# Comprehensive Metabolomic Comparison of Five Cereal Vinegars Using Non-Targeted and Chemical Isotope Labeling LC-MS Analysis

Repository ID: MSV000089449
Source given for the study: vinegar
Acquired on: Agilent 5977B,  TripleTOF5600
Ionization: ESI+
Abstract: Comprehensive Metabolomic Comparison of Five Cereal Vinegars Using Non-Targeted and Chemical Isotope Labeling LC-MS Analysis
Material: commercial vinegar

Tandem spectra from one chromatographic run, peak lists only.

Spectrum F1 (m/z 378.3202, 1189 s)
360.2170 / 1654, 358.2323 / 3298, 342.2103 / 1433, 340.2283 / 2500, 340.2088 / 10000, 324.1875 / 349, 322.2087 / 1564, 322.1921 / 695, 304.2039 / 338, 304.1897 / 1013, 279.2305 / 647, 259.1621 / 935, 253.1169 / 1232, 234.1174 / 1185, 220.0982 / 287, 215.0647 / 852, 211.0663 / 844, 209.1465 / 560, 200.0749 / 1096, 199.0741 / 1366, 123.1122 / 430, 68.0575 / 320

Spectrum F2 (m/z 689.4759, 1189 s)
527.2914 / 271, 371.2187 / 512, 361.1413 / 449, 357.2567 / 2272, 357.2249 / 7378, 357.1629 / 335, 356.2572 / 3936, 355.2496 / 2322, 355.2320 / 1113, 339.2097 / 10000, 321.1942 / 2217, 303.1881 / 823

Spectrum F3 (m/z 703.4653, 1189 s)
703.4663 / 3289, 371.2106 / 10000, 353.1986 / 1323, 335.1897 / 358

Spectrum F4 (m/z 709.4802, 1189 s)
709.4852 / 512, 689.4765 / 2507, 689.4456 / 547, 387.1774 / 252, 379.2211 / 125, 379.1992 / 128, 377.2321 / 10000, 377.1753 / 435, 376.0453 / 124, 371.2142 / 555, 359.2127 / 1058, 357.2267 / 1208, 357.2050 / 847, 341.2004 / 355, 339.2162 / 2727, 323.1960 / 115

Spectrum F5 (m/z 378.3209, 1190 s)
371.2076 / 938, 371.1852 / 703, 360.2154 / 2310, 358.2310 / 1175, 342.2105 / 1722, 340.2107 / 10000, 322.2085 / 1114, 304.1959 / 1698, 293.1493 / 625, 279.2188 / 1261, 279.1954 / 610, 254.1224 / 582, 234.1140 / 558, 229.0884 / 553, 221.0842 / 724, 217.0892 / 538, 214.0609 / 712, 203.0591 / 520, 200.0698 / 516, 187.0781 / 666, 81.0735 / 767, 67.0576 / 698

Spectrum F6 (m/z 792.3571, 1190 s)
756.3732 / 10000, 598.2441 / 875, 596.2252 / 2255, 460.2497 / 1151, 460.2003 / 6427, 459.2674 / 495, 424.1388 / 951, 371.2142 / 1602, 371.1920 / 2859, 356.2376 / 218, 355.2275 / 1088, 113.0572 / 246

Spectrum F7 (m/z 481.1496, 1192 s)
481.1552 / 10000, 463.2072 / 1427, 421.1233 / 1701, 406.0724 / 1002, 399.1527 / 8448, 296.2323 / 1997, 295.0975 / 854, 279.1681 / 1108, 278.2158 / 3871, 277.2040 / 1104, 249.1436 / 1570, 245.0937 / 1298, 237.1327 / 1276, 235.1602 / 763, 217.0892 / 733, 197.0738 / 931, 196.1501 / 1161, 196.1376 / 1161, 195.1361 / 1621, 172.0933 / 870, 171.1013 / 1301, 134.1065 / 768

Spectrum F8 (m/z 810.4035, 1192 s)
801.3573 / 1097, 792.4203 / 682, 792.3669 / 3274, 774.2916 / 1078, 645.3336 / 4062, 645.3114 / 3323, 627.3253 / 4854, 627.2997 / 10000, 546.2581 / 906, 528.2676 / 1782, 528.2368 / 5859, 478.2804 / 1908, 459.2167 / 8159, 431.2437 / 805, 431.2257 / 845, 352.2101 / 728, 330.1787 / 704, 265.1524 / 789, 183.1171 / 918, 181.0471 / 652, 120.0787 / 1210, 86.0968 / 720

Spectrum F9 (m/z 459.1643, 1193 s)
459.1592 / 745, 441.2021 / 3396, 441.1630 / 365, 413.2141 / 353, 399.1438 / 10000, 395.2276 / 691, 349.1623 / 1299, 349.1422 / 974, 338.1271 / 959, 328.1676 / 630, 281.0956 / 291, 245.0997 / 272, 245.0776 / 2177, 241.0589 / 1349, 228.0315 / 1050, 217.0968 / 1024, 202.0532 / 741, 181.0479 / 5049, 156.0628 / 217, 79.0565 / 154

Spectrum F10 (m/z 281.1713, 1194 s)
265.0236 / 1892, 248.9881 / 2751, 205.0189 / 833, 179.0033 / 2333, 151.0295 / 10000, 150.0318 / 1423, 149.0169 / 2483, 93.0681 / 561, 73.0444 / 497, 57.0755 / 439, 55.9361 / 435

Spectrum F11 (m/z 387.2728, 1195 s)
349.1549 / 10000, 323.1732 / 9616, 164.0719 / 3427, 155.0875 / 3331, 149.1385 / 9799, 79.0562 / 3567

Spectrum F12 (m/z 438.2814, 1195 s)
438.2790 / 10000, 394.2138 / 1355, 392.1891 / 1802, 378.2845 / 885, 378.2619 / 1327, 226.0840 / 1026, 214.0735 / 1332, 198.0932 / 3521, 169.0917 / 296, 169.0550 / 296, 153.0756 / 1125, 131.0597 / 521
